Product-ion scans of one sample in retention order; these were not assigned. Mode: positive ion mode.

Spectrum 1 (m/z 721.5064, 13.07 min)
M/Z = 685.5179,685.4374,681.4821,679.4629,664.4578,663.4665,608.4064,607.3854,559.5061,552.3337,551.3391,540.4730,495.2639,382.0876,279.2729,184.0736,164.0077,145.9954
INTENSITY = 0.10,0.20,0.14,0.21,0.33,0.20,0.09,0.24,0.08,0.08,0.34,0.08,0.19,0.08,0.10,1.00,0.15,0.13

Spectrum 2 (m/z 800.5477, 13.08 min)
M/Z = 800.5557,798.5353,796.6273,796.5175,757.5224,755.5043,745.4783,557.0317,385.2743,289.2882,195.0066,184.0737,164.0055,146.9852,141.0992,139.0999,139.0843,138.0994
INTENSITY = 0.11,0.41,0.08,0.13,0.10,0.09,0.08,0.09,0.08,0.09,0.12,1.00,0.14,0.13,0.09,0.11,0.09,0.11

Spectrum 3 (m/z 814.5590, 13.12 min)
M/Z = 814.5607,812.5906,812.5327,811.5847,810.5964,806.5592,758.5673,752.5331,645.5563,630.5425,627.5427,251.1225,207.9957,184.0732,153.1404,152.0950,151.0894,146.9823
INTENSITY = 0.43,0.16,0.21,0.26,0.37,0.07,0.08,0.11,0.06,0.06,0.13,0.06,0.16,1.00,0.21,0.11,0.07,0.06

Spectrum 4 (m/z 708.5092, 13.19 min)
M/Z = 664.4619,663.4486,608.3936,607.3898,552.3364,551.3337,495.2664,185.0742,184.0726
INTENSITY = 0.06,0.12,0.08,0.20,0.08,0.11,0.11,0.11,1.00

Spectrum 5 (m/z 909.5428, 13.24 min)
M/Z = 909.5467,907.5206,650.5207,649.5068,630.5477,629.5525,628.5294,627.5365,341.3074,286.9881,283.0211,247.1672,247.1257,226.9495,203.1767,184.0744,146.9798,124.0857
INTENSITY = 0.61,0.34,0.18,0.19,0.11,0.08,0.08,0.12,0.12,0.20,1.00,0.22,0.09,0.24,0.08,0.33,0.10,0.14

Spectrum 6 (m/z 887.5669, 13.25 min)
M/Z = 887.5632,885.5482,884.4900,836.5742,758.5615,701.5443,629.5488,628.5312,627.5311,605.6650,605.5543,359.2553,341.3017,284.0250,283.0179,261.0330,230.1436,184.0737
INTENSITY = 0.28,0.16,0.08,0.08,0.11,0.09,0.19,0.31,0.56,0.08,0.08,0.08,0.29,0.21,1.00,0.09,0.08,0.46

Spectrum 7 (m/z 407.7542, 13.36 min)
M/Z = 365.1970,357.2332,356.1923,355.1884,353.1772,339.2168,337.1984,336.1675,335.1662,333.1539,330.0393,327.1582,321.2097,311.1562,213.0442,184.0763,167.0359,163.0118
INTENSITY = 0.08,0.14,0.22,0.83,0.30,0.10,0.29,0.14,1.00,0.26,0.12,0.09,0.11,0.10,0.10,0.15,0.09,0.24

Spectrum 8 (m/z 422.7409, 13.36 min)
M/Z = 417.1475,371.3745,359.1679,355.1933,353.1781,339.2173,338.1882,337.1839,335.1700,331.2181,283.9610,223.0186,209.0851,195.9304,184.0694,163.0126,124.9967,86.0945
INTENSITY = 0.33,0.29,0.27,0.83,0.59,0.85,0.30,0.59,0.29,0.30,0.51,0.28,0.32,0.30,1.00,0.40,0.39,0.33

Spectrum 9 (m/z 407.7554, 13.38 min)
M/Z = 357.2363,356.1999,355.1907,353.1750,351.1703,339.2171,338.1847,337.1787,336.1615,335.1659,333.1478,257.0775,255.0649,196.9272,181.0237,163.0169,124.9965,86.0946
INTENSITY = 0.29,0.52,0.94,0.64,0.29,0.22,0.22,0.69,0.29,1.00,0.26,0.19,0.34,0.18,0.19,0.39,0.39,0.25

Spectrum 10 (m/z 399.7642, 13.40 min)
M/Z = 357.2300,355.1956,339.2277,337.2101,335.3212,335.1645,333.1460,331.2144,321.2144,319.1948,313.2003,274.0171,256.0071,238.8814,216.9728,184.0721,181.0259,95.0852
INTENSITY = 0.94,0.37,0.61,0.73,0.26,0.32,0.30,0.72,0.62,0.36,0.40,0.47,0.44,0.30,0.28,1.00,0.35,0.34

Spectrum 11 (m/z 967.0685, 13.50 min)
M/Z = 945.9078,923.0070,922.1011,922.0007,889.6362,852.8193,816.5723,780.6594,654.5818,561.1998,488.2506,313.1885,312.8818,305.0295,274.9506,216.1019,181.0611,165.1290
INTENSITY = 0.08,0.20,0.10,1.00,0.08,0.08,0.11,0.07,0.07,0.07,0.07,0.07,0.08,0.07,0.08,0.08,0.09,0.09

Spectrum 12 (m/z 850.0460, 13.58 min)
M/Z = 809.0033,808.0040,807.9029,776.0833,756.7387,712.6162,683.4580,640.6025,637.0602,630.5056,470.7782,387.2755,240.9989,171.1109,136.0723,104.1090,102.0541,86.1085
INTENSITY = 0.17,1.00,0.06,0.05,0.06,0.06,0.07,0.05,0.07,0.07,0.07,0.07,0.06,0.05,0.10,0.05,0.12,0.05

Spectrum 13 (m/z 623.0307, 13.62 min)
M/Z = 623.0247,620.8659,558.0192,540.0018,538.0088,499.0392,477.9856,477.3243,457.9987,455.9927,444.7700,415.9627,374.0157,354.8669,330.9548,312.0454,287.1853,194.8802
INTENSITY = 1.00,0.21,0.17,0.74,0.17,0.18,0.31,0.17,0.20,0.33,0.17,0.18,0.17,0.17,0.20,0.17,0.17,0.22

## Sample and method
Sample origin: Homo sapiens
Mass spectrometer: maXis
Preparation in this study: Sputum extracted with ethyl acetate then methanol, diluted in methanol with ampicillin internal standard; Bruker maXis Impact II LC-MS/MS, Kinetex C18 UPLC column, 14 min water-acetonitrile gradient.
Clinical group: cystic fibrosis
Material: sputum
Extract: ethyl acetate and methanol
Method: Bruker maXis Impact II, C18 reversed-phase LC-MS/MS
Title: Longitudinal CF Sputum Samples
